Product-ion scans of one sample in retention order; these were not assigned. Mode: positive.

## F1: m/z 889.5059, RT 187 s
(155.0859 5.0) (217.1362 14.6) (229.1575 26.5) (235.1395 6.9) (245.1293 11.2) (263.1413 11.1) (286.1758 13.3) (383.2298 100.0) (384.2342 20.6) (399.2069 4.9) (479.2635 7.6) (530.2971 4.5) (627.3518 23.2) (628.3505 6.8)

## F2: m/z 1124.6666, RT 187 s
(342.1820 52.2) (343.1840 26.1) (344.1836 34.2) (455.2588 42.9) (472.2468 20.1) (486.2754 27.3) (555.3190 22.5) (583.3224 100.0) (584.3300 50.1) (653.4122 24.6) (682.4096 18.9) (781.4620 41.4) (782.4609 18.0) (926.5027 42.3)

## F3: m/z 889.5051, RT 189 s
(155.0841 6.3) (217.1353 8.3) (229.1582 26.9) (245.1317 12.3) (263.1400 7.0) (270.1461 4.8) (286.1776 8.6) (360.1940 9.3) (361.1989 4.4) (383.2303 100.0) (384.2331 17.4) (399.2045 6.0) (627.3480 14.4) (628.3519 6.0)

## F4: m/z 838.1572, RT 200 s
(169.1342 14.6) (197.1269 24.5) (209.0910 14.9) (226.1180 11.3) (245.1159 100.0) (246.1222 19.1) (340.1619 29.5) (342.1859 11.3) (355.1609 17.1) (365.2489 14.4) (453.2485 16.0) (583.3267 32.4) (584.3412 16.7) (635.3608 13.1)

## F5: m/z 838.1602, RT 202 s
(197.1328 8.4) (226.1186 14.3) (245.1171 100.0) (246.1210 9.9) (296.1989 8.7) (340.1681 15.6) (341.1655 7.8) (342.1881 10.8) (409.2505 7.8) (453.2455 16.3) (455.2614 14.6) (456.2673 7.3) (583.3284 17.0) (638.3473 7.0)

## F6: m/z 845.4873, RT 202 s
(169.1393 16.9) (173.1305 27.6) (226.1216 62.2) (245.1149 100.0) (246.1137 37.8) (296.2015 22.4) (340.1573 22.4) (342.1730 29.1) (355.1662 24.8) (453.2531 26.8) (455.2696 18.5) (635.3261 17.7) (654.3740 18.1) (720.3571 22.0)

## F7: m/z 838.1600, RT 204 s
(195.1114 13.6) (226.1207 12.9) (245.1185 100.0) (296.1980 12.2) (314.1882 18.9) (320.1789 11.5) (340.1598 19.6) (342.1807 22.1) (427.2762 10.8) (428.2626 11.3) (455.2565 11.7) (472.2903 10.6) (540.2844 10.6) (583.3242 19.1)

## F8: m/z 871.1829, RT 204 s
(198.1326 20.8) (226.1227 41.7) (227.1051 39.3) (245.1247 19.1) (296.1909 28.0) (340.1714 29.3) (342.1789 32.4) (344.1897 100.0) (345.1819 29.7) (453.2415 21.2) (454.2424 25.9) (455.2654 20.1) (583.3276 39.9) (584.3250 20.8)

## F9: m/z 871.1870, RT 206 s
(195.1197 12.9) (199.1057 14.9) (226.1244 20.5) (227.1066 39.0) (229.1201 12.8) (245.1221 19.3) (342.1800 19.5) (344.1833 100.0) (345.1869 22.4) (453.2459 26.0) (454.2386 13.0) (455.2676 26.0) (583.3210 23.2) (584.3224 14.8)

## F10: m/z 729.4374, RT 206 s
(183.1151 32.9) (200.1452 84.7) (228.1469 28.5) (269.1533 26.1) (308.1977 23.3) (310.6701 34.5) (342.1808 35.7) (344.1880 100.0) (409.2443 35.4) (427.2782 24.1) (455.2622 26.9) (472.2910 35.4) (583.3249 24.1) (584.3237 26.5)

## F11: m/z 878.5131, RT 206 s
(70.0652 18.1) (115.0907 18.1) (199.1116 34.2) (226.1210 41.7) (227.1051 40.2) (296.1972 21.6) (340.1571 24.7) (344.1820 100.0) (358.2162 22.1) (453.2402 35.9) (537.2955 17.0) (583.3295 17.2) (635.3538 30.5) (638.3478 21.0)

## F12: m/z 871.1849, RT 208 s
(126.0572 9.3) (199.1115 11.3) (226.1204 12.0) (227.1052 32.9) (229.1220 14.9) (230.1168 10.6) (308.2023 19.2) (340.1656 32.1) (342.1844 9.9) (344.1842 100.0) (391.2379 12.2) (453.2402 10.2) (583.3176 17.1) (653.3630 9.4)

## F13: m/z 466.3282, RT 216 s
(158.0811 18.9) (159.1206 22.8) (187.1501 26.2) (199.1462 56.3) (209.1339 31.3) (211.1480 32.3) (213.1678 24.5) (227.1487 29.4) (293.2204 22.1) (319.2423 55.1) (320.2502 25.2) (337.2527 100.0) (412.2871 99.0) (413.2885 33.5)

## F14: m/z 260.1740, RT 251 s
(84.0844 18.7) (101.9521 15.3) (130.0601 19.4) (146.0575 13.9) (147.0683 61.8) (162.0563 13.9) (174.0602 14.6) (175.0680 100.0) (176.0637 24.3) (177.1091 13.2) (188.0718 50.0) (202.1088 27.8) (228.1034 22.2)

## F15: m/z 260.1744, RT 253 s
(133.0572 10.9) (147.0779 12.7) (162.0561 10.0) (175.0658 100.0) (176.0756 12.7) (188.0715 8.6) (198.0875 17.7) (243.1190 15.9) (258.2650 13.2)

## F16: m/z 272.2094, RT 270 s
(139.1317 12.8) (140.1456 12.8) (159.0690 100.0) (168.0755 14.4) (170.0803 12.5) (172.0811 19.5) (173.0818 14.0) (175.0621 17.5) (184.0793 41.6) (185.0888 13.6) (186.0871 12.8) (202.0995 12.8) (203.8157 10.9) (270.1862 74.7)

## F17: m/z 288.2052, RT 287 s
(130.0603 5.4) (147.0753 17.7) (159.0683 5.5) (170.0891 5.5) (174.0520 5.2) (175.0655 100.0) (186.0532 5.5) (187.0594 5.0) (188.0713 17.1) (189.0747 7.7) (202.0919 5.9) (203.8982 5.9) (247.1813 5.0) (286.1886 16.2)

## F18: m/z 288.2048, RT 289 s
(133.0499 7.5) (146.0604 8.2) (147.0671 14.9) (174.0600 7.2) (175.0638 100.0) (176.0691 18.3) (186.0597 18.6) (188.0704 46.1) (189.0804 5.9) (200.1111 5.7) (202.1177 7.5) (227.1897 5.7) (286.1854 19.6) (286.2627 14.4)

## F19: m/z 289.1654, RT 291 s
(146.0611 21.5) (147.0705 44.3) (173.0943 19.0) (175.0663 100.0) (176.0502 19.0) (177.0665 20.3) (183.9080 19.6) (186.0612 17.1) (188.0701 61.4) (189.0781 20.3) (200.0732 21.5) (202.0878 19.0) (230.1099 19.6) (286.1872 15.2)

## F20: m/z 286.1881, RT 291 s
(96.0547 20.3) (146.0574 21.7) (147.0605 21.7) (162.0561 29.7) (175.0648 100.0) (175.1634 25.4) (176.0671 21.0) (186.0605 58.7) (187.0590 59.4) (188.0728 47.1) (189.0781 33.3) (214.0973 19.6) (237.8312 18.8) (272.1627 21.0)

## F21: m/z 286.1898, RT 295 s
(105.0318 8.0) (146.0647 10.1) (147.0682 11.6) (159.0840 6.1) (174.0567 7.8) (175.0639 37.8) (186.0565 100.0) (187.0609 17.2) (188.0713 20.8) (200.0746 7.1) (201.0789 8.2) (202.0906 6.7) (203.9796 6.3) (231.2135 6.3)

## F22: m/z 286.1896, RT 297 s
(118.0657 12.5) (147.0682 21.4) (158.0647 15.6) (159.0679 14.3) (171.1127 17.0) (174.0685 16.5) (175.0668 52.7) (184.0809 13.8) (186.0565 100.0) (187.0600 32.6) (188.0711 22.3) (189.0782 17.0) (200.0723 16.1) (201.0788 30.4)

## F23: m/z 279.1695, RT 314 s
(121.0297 11.0) (149.0247 100.0) (150.0273 15.6)

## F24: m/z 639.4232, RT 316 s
(167.1176 61.0) (200.1111 46.3) (203.1793 68.3) (243.1191 56.1) (307.8567 100.0) (347.1848 48.8) (358.2572 61.0) (385.1897 85.4) (403.1834 56.1) (407.2892 87.8) (553.3035 43.9)

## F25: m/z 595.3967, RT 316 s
(156.0756 55.6) (199.0845 66.7) (266.0254 42.9) (283.2297 44.5) (285.1100 50.8) (287.1369 39.7) (295.0316 36.5) (301.1405 82.6) (314.3004 100.0) (314.9991 41.3) (342.1675 38.1) (349.1829 34.9) (375.1978 38.1) (509.2838 49.2)

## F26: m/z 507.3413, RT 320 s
(111.0401 70.2) (135.1239 100.0) (231.0973 61.7) (236.2514 40.4) (283.1977 59.6) (290.2343 57.5) (304.2997 44.7) (397.1528 46.8) (421.2348 63.9) (434.9627 83.0) (459.3968 46.8) (479.2099 57.5) (505.3456 36.2)

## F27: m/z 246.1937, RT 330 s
(147.1066 9.7) (154.0752 8.6) (175.1040 9.4) (189.1129 8.9) (214.1156 6.7) (215.1289 16.7) (216.1349 21.0) (221.1108 5.7) (222.1165 10.0) (230.1559 100.0) (231.1688 23.7) (232.1738 9.2) (243.2479 7.8)

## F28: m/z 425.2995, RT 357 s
(126.0498 89.5) (215.1898 84.2) (231.9506 68.4) (273.9848 100.0) (289.0083 60.5) (302.2127 63.1) (311.2994 63.1)

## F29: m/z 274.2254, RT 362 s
(95.0516 7.7) (147.0682 6.8) (172.0728 9.5) (174.9441 8.6) (196.0118 11.4) (229.1730 6.4) (230.1583 19.3) (244.1668 6.1) (245.1706 10.4) (257.1294 9.2) (258.1841 19.6) (259.1927 32.8) (272.2048 23.3) (274.2220 100.0)

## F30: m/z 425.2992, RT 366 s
(195.1733 37.5) (249.9695 35.9) (268.9747 40.6) (276.0028 35.9) (286.1755 60.9) (295.9510 46.9) (299.1834 39.1) (307.0175 100.0) (312.3115 32.8)

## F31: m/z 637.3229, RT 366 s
(133.1010 8.0) (163.0389 7.8) (239.0416 7.5) (325.2614 8.5) (337.0220 57.2) (351.1617 8.9) (361.2057 7.8) (393.0889 33.6) (394.1016 8.0) (469.1181 10.8) (497.9164 8.5) (525.1787 26.3) (581.2446 100.0) (582.2491 22.6)

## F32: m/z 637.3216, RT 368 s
(147.1144 12.0) (163.0213 10.1) (337.0229 64.7) (338.0325 11.5) (355.2710 10.3) (393.0819 41.7) (394.0958 8.9) (414.0622 8.6) (525.1778 43.2) (526.1845 8.6) (568.6923 10.3) (581.2427 100.0) (582.2399 20.9) (637.3152 30.2)

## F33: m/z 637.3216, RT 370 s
(119.0860 7.4) (147.1151 9.2) (215.1434 6.5) (239.0552 15.1) (243.0697 6.3) (337.0251 87.1) (338.0231 9.0) (393.0887 38.8) (394.0919 11.2) (469.1238 16.6) (525.1880 40.5) (526.1929 10.2) (581.2450 100.0) (582.2456 32.5)

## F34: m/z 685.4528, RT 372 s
(222.1460 100.0) (439.0540 82.9) (463.3268 74.3) (650.4404 100.0) (651.9432 57.2) (682.1984 65.7) (683.4476 91.5)

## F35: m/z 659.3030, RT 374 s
(256.8642 60.7) (371.3318 46.4) (383.1166 48.2) (391.1678 41.1) (411.1322 44.6) (429.2792 41.1) (440.2031 51.8) (495.2664 100.0) (525.1969 53.6) (551.3429 73.2) (638.3280 48.2) (657.3448 50.0)

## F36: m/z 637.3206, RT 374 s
(147.1162 9.9) (239.0490 12.9) (337.0251 40.2) (338.0216 6.5) (393.0866 38.4) (394.0913 6.9) (469.1164 6.9) (525.1792 30.2) (526.1883 11.5) (581.2440 100.0) (582.2489 23.6)

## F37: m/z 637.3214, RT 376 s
(133.1015 11.5) (147.1173 17.2) (175.0230 6.8) (227.0457 6.1) (337.0272 60.9) (338.0327 7.9) (373.3731 6.3) (393.0857 64.9) (469.1179 11.9) (525.1813 52.5) (526.1924 10.6) (581.2422 100.0) (582.2481 23.2) (583.2508 10.9)

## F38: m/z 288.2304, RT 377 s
(147.0666 12.2) (175.0658 20.3) (176.0673 10.1) (186.0602 19.2) (188.0766 10.1) (202.1270 11.9) (218.1453 10.8) (256.1800 10.1) (258.1834 32.2) (272.1977 26.2) (273.2058 24.8) (274.2067 11.5) (286.1850 49.7) (288.2310 100.0)

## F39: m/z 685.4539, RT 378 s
(91.0494 69.4) (297.2695 63.2) (349.2666 42.8) (367.2773 59.2) (383.1538 40.8) (409.1827 38.8) (439.2538 38.8) (496.2626 100.0) (529.2743 49.0) (552.3516 63.2) (608.3807 63.2) (609.4030 42.8) (683.8574 34.7)

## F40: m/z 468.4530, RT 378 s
(102.0893 9.5) (109.0943 8.5) (123.1190 5.7) (259.1676 4.9) (311.2999 40.2) (328.3142 7.2) (329.3404 9.3) (348.8855 5.4) (368.3580 100.0) (369.3602 19.1) (397.3054 8.2) (413.3837 8.2) (425.2474 6.7) (466.3770 7.5)

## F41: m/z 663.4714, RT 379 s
(264.7589 7.6) (327.0885 9.7) (383.1393 19.0) (384.1375 9.1) (439.2006 31.2) (440.2069 16.5) (495.2682 100.0) (496.2666 23.2) (497.2503 7.8) (551.3264 66.7) (552.3353 27.0) (553.3164 8.2) (607.3792 31.6) (608.4017 17.3)

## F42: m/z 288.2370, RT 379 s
(119.0721 19.2) (147.0684 29.2) (175.0664 24.6) (186.0589 49.2) (187.0679 15.4) (188.0753 33.1) (218.1642 17.7) (231.1653 18.5) (241.2645 16.2) (258.1868 23.8) (272.2047 64.6) (273.2056 68.5) (274.2173 36.9) (286.1814 100.0)

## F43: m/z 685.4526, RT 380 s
(107.0864 97.1) (248.0534 77.1) (255.0487 62.9) (301.2117 48.6) (373.2868 54.3) (381.2968 80.0) (386.2790 100.0) (440.2025 85.7) (497.1789 62.9) (577.5127 60.0) (608.3888 68.6) (681.8143 54.3)

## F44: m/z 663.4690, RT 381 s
(147.1224 6.2) (327.0761 10.3) (383.1444 33.3) (384.1426 14.5) (397.1400 5.3) (439.2031 48.9) (440.2047 11.7) (495.2632 100.0) (496.2660 23.4) (497.2703 6.2) (551.3303 96.4) (552.3287 21.4) (607.3930 19.5) (608.4144 6.7)

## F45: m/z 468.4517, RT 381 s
(81.0727 9.2) (85.0633 8.4) (95.0827 7.9) (102.0937 6.6) (311.2977 42.5) (312.2968 21.4) (328.3216 37.2) (368.3542 100.0) (369.3622 22.1) (370.3249 9.2) (377.3740 8.4) (384.3647 7.1) (465.3036 7.9) (466.3862 5.9)

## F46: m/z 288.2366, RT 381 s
(146.0541 4.2) (147.0683 5.7) (172.0813 4.4) (174.1274 5.3) (175.0653 19.2) (186.0583 34.5) (188.0717 10.1) (228.1226 3.5) (231.1651 7.3) (258.1863 5.1) (272.2046 21.8) (273.2062 14.8) (286.1831 25.9) (288.2327 100.0)

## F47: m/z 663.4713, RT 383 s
(327.0787 11.5) (363.1684 4.7) (383.1429 34.1) (439.2048 35.8) (440.2087 8.9) (495.2697 100.0) (496.2772 23.5) (551.3327 77.0) (552.3323 22.2) (607.3956 22.2) (608.3941 5.9)

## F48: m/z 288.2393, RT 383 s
(110.0750 12.5) (133.0499 9.7) (164.0583 8.7) (172.0728 9.7) (175.0691 26.4) (186.0524 14.2) (187.0657 9.0) (188.0803 9.4) (232.2128 8.3) (258.1863 12.5) (272.0996 11.5) (272.2040 47.2) (273.2119 46.9) (286.1767 100.0)

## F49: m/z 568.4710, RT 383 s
(95.0765 8.4) (102.0936 8.9) (123.1212 9.6) (125.1284 7.7) (173.1195 5.8) (263.2465 6.5) (287.0072 6.3) (311.2956 33.8) (312.3099 13.3) (313.3044 7.5) (368.3528 100.0) (369.3552 38.0) (394.3782 13.3) (395.3635 6.8)

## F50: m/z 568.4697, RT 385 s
(91.0555 5.6) (96.0923 5.2) (173.1197 8.2) (214.9470 4.9) (289.1170 5.2) (311.2924 28.9) (326.7818 8.2) (368.3531 100.0) (369.3584 36.5) (394.3550 5.4) (449.2486 4.9) (537.2220 7.2) (566.4614 4.7) (568.4616 14.4)

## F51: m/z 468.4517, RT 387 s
(102.0937 10.4) (111.0804 9.6) (127.1112 9.9) (156.0916 9.3) (163.1534 11.8) (184.1626 8.8) (311.2963 68.1) (312.3083 12.4) (313.2933 10.2) (328.3195 22.5) (329.3263 12.9) (349.2544 8.8) (368.3553 100.0) (369.3532 22.0)

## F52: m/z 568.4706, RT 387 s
(84.0786 6.2) (135.0646 7.8) (139.0717 8.7) (165.0886 5.6) (268.2757 7.0) (284.1853 6.8) (284.2927 8.5) (286.1873 6.2) (311.2968 15.7) (312.2974 7.8) (368.3524 100.0) (369.3542 17.6) (370.3616 9.1) (394.3610 6.2)

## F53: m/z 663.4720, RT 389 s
(327.0771 7.4) (363.1736 8.7) (383.1436 29.3) (384.1482 11.7) (439.2064 62.2) (440.1998 15.1) (495.2680 100.0) (496.2745 28.3) (497.2657 8.1) (551.3281 61.2) (552.3409 27.2) (553.3221 10.7) (607.3966 36.7) (608.3972 9.9)

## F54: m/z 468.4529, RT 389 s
(114.0896 10.8) (205.1919 9.1) (233.1556 11.5) (247.2105 11.8) (284.1418 10.5) (303.0662 9.8) (311.2986 100.0) (312.2908 11.2) (328.3202 22.0) (330.3395 9.8) (368.3525 70.6) (369.2118 14.2) (369.3548 32.1) (370.3488 10.5)

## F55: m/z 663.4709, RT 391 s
(284.1848 5.4) (327.0727 12.0) (383.1417 38.6) (439.1992 74.6) (440.2071 11.8) (495.2649 100.0) (496.2740 28.3) (497.2629 5.8) (551.3277 65.6) (552.3302 31.1) (607.3917 35.4) (608.3783 11.7) (661.4877 18.3) (663.4694 8.8)

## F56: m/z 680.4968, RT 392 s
(168.0002 12.2) (327.0816 11.5) (354.2867 14.1) (439.2056 58.8) (440.1884 15.3) (495.2669 100.0) (496.2731 34.7) (551.3248 72.1) (552.3331 34.4) (607.3957 60.7) (608.3885 35.1) (663.4596 22.5) (664.4614 17.6) (665.4323 13.4)

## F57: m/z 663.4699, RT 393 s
(327.0759 10.9) (363.1736 5.6) (383.1367 19.4) (384.1442 5.6) (439.2057 44.4) (440.2021 10.9) (495.2657 100.0) (496.2708 37.3) (497.2712 9.1) (551.3297 55.7) (552.3315 17.7) (607.3879 26.1) (608.3925 9.6) (661.4901 15.4)

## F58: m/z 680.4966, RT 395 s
(383.1450 19.4) (407.2506 9.2) (439.2084 25.0) (440.1930 9.9) (495.2653 100.0) (496.2689 8.5) (497.2681 10.2) (551.3397 50.2) (552.3413 15.1) (607.3950 64.6) (608.4011 26.5) (609.3990 12.9) (650.7054 10.4) (663.4509 14.1)

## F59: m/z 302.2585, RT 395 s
(105.0514 41.0) (123.1189 34.6) (147.1146 26.9) (158.9715 32.1) (212.2541 37.2) (215.0777 41.0) (233.2046 37.2) (285.2069 35.9) (286.2208 100.0) (287.2341 34.6) (288.2288 74.4) (300.2106 30.8)

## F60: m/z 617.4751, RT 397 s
(102.0614 72.1) (124.1180 53.5) (184.1760 55.8) (227.1224 48.8) (339.3085 60.5) (343.2294 55.8) (409.1307 100.0) (445.2717 51.2) (517.3904 46.5) (577.3287 58.2) (578.4012 48.8)

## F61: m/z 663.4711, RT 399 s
(251.0481 5.2) (327.0807 13.7) (383.1447 27.4) (384.1453 5.1) (439.2038 72.2) (440.2013 11.2) (495.2655 100.0) (496.2664 27.8) (497.2694 4.8) (551.3267 63.2) (552.3305 23.4) (553.3361 7.1) (607.3904 28.6) (608.3899 12.6)

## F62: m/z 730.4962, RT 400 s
(685.4388 56.8) (686.4406 100.0) (687.4423 38.0) (688.4496 4.1)

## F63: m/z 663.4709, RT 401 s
(327.0829 11.0) (383.1414 21.8) (384.1365 7.1) (439.2019 65.7) (440.2051 11.9) (495.2661 100.0) (496.2718 20.1) (551.3279 63.8) (552.3317 24.3) (553.3336 7.4) (607.3926 27.5) (608.3988 10.8) (609.3914 4.1)

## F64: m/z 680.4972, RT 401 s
(149.1314 10.8) (383.1389 26.5) (439.2051 76.7) (440.2017 27.6) (473.0898 10.0) (495.2678 100.0) (496.2740 15.7) (551.3270 59.3) (552.3265 32.8) (607.3948 45.9) (608.3872 18.5) (609.4100 9.4) (663.4619 25.9) (664.4445 12.2)

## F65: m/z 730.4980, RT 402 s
(685.4385 55.9) (686.4392 100.0) (687.4441 42.5) (688.4487 10.4)

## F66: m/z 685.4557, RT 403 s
(89.0593 41.3) (246.2092 50.7) (354.2744 37.3) (401.0865 40.0) (439.1931 41.3) (440.2180 40.0) (495.2668 38.7) (496.2670 49.3) (497.2830 48.0) (551.3806 37.3) (552.3372 52.0) (584.5479 36.0) (609.4012 100.0) (660.3568 42.7)

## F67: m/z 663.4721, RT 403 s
(307.1153 4.9) (327.0792 16.3) (383.1424 30.6) (384.1507 5.2) (439.2041 55.7) (440.2082 15.1) (495.2679 100.0) (496.2714 33.4) (497.2734 5.2) (551.3297 82.7) (552.3335 24.8) (553.3359 5.7) (607.3936 24.3) (608.3967 12.5)

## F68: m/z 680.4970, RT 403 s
(147.1220 8.5) (149.0611 8.0) (188.0975 8.8) (383.1505 10.7) (384.1389 10.9) (439.2054 45.3) (495.2627 100.0) (496.2726 26.8) (551.3295 63.3) (552.3195 14.8) (607.3929 89.1) (608.3929 30.2) (609.3902 7.3) (663.4579 24.1)

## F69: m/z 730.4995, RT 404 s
(685.4340 46.4) (686.4398 100.0) (687.4440 36.2) (688.4432 8.2)

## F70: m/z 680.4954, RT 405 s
(177.1175 6.9) (370.9506 7.6) (383.1421 29.2) (439.1984 32.0) (440.2035 16.2) (495.2695 100.0) (496.2758 9.2) (551.3288 65.2) (552.3314 29.8) (553.3402 11.9) (607.3945 44.9) (608.3941 22.2) (663.4578 15.3) (664.4684 6.7)

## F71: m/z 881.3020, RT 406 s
(116.0546 7.4) (172.1176 28.7) (173.1199 9.1) (217.1088 14.9) (286.0378 6.0) (471.1039 100.0) (472.1075 21.1) (473.1008 58.4) (474.1086 9.6) (475.1034 4.1)

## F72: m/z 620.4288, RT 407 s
(133.0868 32.8) (177.1098 75.4) (188.1067 52.4) (228.1323 54.1) (240.9720 39.3) (244.9514 36.1) (261.1414 32.8) (392.2145 37.7) (409.1469 100.0) (411.1577 45.9) (412.1405 37.7) (436.1734 41.0) (500.3962 34.4) (578.3348 39.3)

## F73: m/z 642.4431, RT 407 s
(177.1431 56.0) (188.1067 52.0) (210.1430 100.0) (243.1193 46.0) (347.1732 50.0) (385.4528 54.0) (391.1927 40.0) (421.2421 34.0) (458.3320 40.0) (477.3283 62.0) (525.3224 38.0) (569.3243 36.0) (574.7592 58.0) (598.4386 68.0)

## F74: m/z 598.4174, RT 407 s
(85.1045 41.4) (86.1129 44.8) (97.1008 44.8) (144.0769 100.0) (202.0998 37.9) (243.0994 36.2) (258.1425 55.2) (264.2094 84.5) (282.1155 60.3) (425.3657 37.9) (427.2871 51.7) (434.2719 43.1) (514.3797 37.9) (596.2933 70.7)

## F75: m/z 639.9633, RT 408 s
(85.1045 89.7) (133.0868 61.5) (155.0979 100.0) (177.1091 61.5) (311.3015 48.7) (355.2238 61.5) (502.2515 74.4) (557.4714 61.5) (606.8880 53.9)

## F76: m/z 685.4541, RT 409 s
(310.2881 58.6) (354.2990 65.5) (440.2084 100.0) (441.0852 41.4) (495.2617 60.4) (496.2537 81.0) (497.2716 63.8) (553.3147 48.3) (561.6168 50.0) (608.3879 70.7) (609.4021 44.8) (614.3527 44.8) (643.0214 62.1) (659.1218 46.5)

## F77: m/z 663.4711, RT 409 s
(307.1153 4.9) (327.0791 10.6) (383.1397 30.0) (384.1438 6.5) (439.2044 51.5) (440.2088 17.0) (495.2657 100.0) (496.2682 22.7) (497.2702 7.0) (551.3292 70.8) (552.3332 18.7) (607.3946 19.8) (608.3895 10.9)

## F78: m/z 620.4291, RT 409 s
(111.0333 50.0) (144.0767 75.9) (166.0891 68.5) (177.1174 59.3) (210.1150 72.2) (221.1490 48.2) (239.1501 61.1) (240.9613 87.1) (288.1530 50.0) (410.1497 63.0) (421.2344 61.1) (479.3350 51.8) (577.3455 100.0) (617.4372 55.5)

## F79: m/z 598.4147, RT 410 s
(89.0594 42.0) (144.0767 35.2) (177.1174 71.6) (188.1065 34.1) (203.1429 35.2) (221.1300 39.8) (372.2774 29.5) (419.2410 30.7) (488.3357 22.7) (537.0737 27.3) (583.4553 25.0) (595.5413 25.0) (596.2874 100.0)

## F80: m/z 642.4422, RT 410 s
(90.0607 51.5) (133.0844 100.0) (166.0891 41.4) (172.1146 38.6) (179.1761 50.0) (242.1659 41.4) (283.2833 40.0) (297.3130 37.2) (392.1888 38.6) (423.3431 37.2) (511.9101 68.6) (525.3364 52.9) (612.3322 40.0) (640.1799 60.0)

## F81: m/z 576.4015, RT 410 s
(116.0177 47.1) (177.1174 43.1) (211.1325 47.1) (240.9573 51.0) (291.1143 56.9) (331.1977 51.0) (333.1958 47.1) (419.2353 51.0) (457.3124 100.0) (525.3072 49.0) (533.4609 52.9) (543.2766 84.3) (550.4500 66.7) (555.6362 54.9)

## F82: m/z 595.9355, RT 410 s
(177.1174 100.0) (188.1092 98.7) (221.1395 27.0) (289.1492 29.7) (309.1888 25.7) (399.2765 32.4) (493.9293 43.2) (545.4072 33.8) (555.1105 27.0) (567.3106 33.8)

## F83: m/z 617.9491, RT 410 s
(89.0594 37.4) (91.0797 28.9) (131.0723 39.8) (166.0974 33.7) (177.1004 42.2) (240.9736 100.0) (305.1561 28.9) (333.1958 48.2) (391.1544 43.4) (437.1851 34.9) (457.3495 39.8) (577.3348 49.4) (579.3518 45.8) (613.3578 30.1)

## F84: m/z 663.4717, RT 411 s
(327.0811 9.2) (383.1400 27.3) (384.1457 7.7) (439.2044 48.7) (440.2059 16.2) (495.2650 100.0) (496.2661 29.7) (497.2731 5.4) (551.3268 68.8) (552.3292 23.7) (553.3316 5.2) (607.3900 29.3) (608.3958 12.3) (609.3958 4.0)

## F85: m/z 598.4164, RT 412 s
(133.0865 29.7) (144.0793 100.0) (146.0957 44.6) (166.0890 44.6) (283.2509 31.1) (349.1825 32.4) (460.3255 31.1) (487.1811 31.1) (497.2776 31.1) (512.0540 71.6) (551.2873 35.1) (586.2293 37.8) (592.1393 32.4) (596.2825 70.3)

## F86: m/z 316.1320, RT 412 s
(99.0003 8.1) (107.0538 8.6) (119.0858 18.9) (130.0816 8.1) (154.0170 10.0) (156.0117 11.5) (196.0741 7.8) (197.0869 30.9) (198.0963 13.7) (260.0598 100.0) (261.0567 8.1) (262.0626 34.1) (300.0868 22.1) (301.2382 7.1)

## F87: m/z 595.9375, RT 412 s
(89.0533 73.2) (97.1069 80.5) (117.0910 70.8) (133.0865 82.9) (144.0766 80.5) (166.0938 100.0) (177.1088 73.2) (221.1394 75.6) (287.1643 63.4) (377.1506 58.5) (405.7210 90.2) (554.7347 85.4) (584.4406 85.4) (594.3593 61.0)

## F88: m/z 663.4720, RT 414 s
(327.0805 10.2) (383.1418 33.9) (384.1452 6.3) (439.2034 51.3) (440.2031 12.4) (495.2657 100.0) (496.2676 27.6) (497.2738 5.5) (551.3291 75.7) (552.3313 20.4) (607.3900 30.8) (608.3954 11.2)

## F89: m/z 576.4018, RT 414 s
(166.0974 72.9) (177.1174 52.1) (179.1249 75.1) (188.1065 64.6) (240.9573 54.2) (283.1760 56.3) (314.2189 87.5) (331.1628 45.9) (377.2220 56.3) (391.2175 47.9) (403.2600 52.1) (435.2282 100.0) (500.9803 64.6) (516.4483 45.9)

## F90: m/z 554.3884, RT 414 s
(127.1542 83.8) (144.0767 54.0) (222.1359 75.7) (251.0437 59.5) (289.1600 54.0) (399.1492 78.3) (399.2765 70.2) (441.3262 91.9) (472.3277 62.1) (525.2634 56.7) (550.6295 100.0) (551.6238 78.3) (552.5305 100.0)

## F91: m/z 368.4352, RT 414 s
(149.1314 83.4) (253.1283 100.0)

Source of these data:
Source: Pseudomonas aeruginosa
Mass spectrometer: microTOF LC
Strain: PA14
Extract: ethyl acetate/methanol
Genotype: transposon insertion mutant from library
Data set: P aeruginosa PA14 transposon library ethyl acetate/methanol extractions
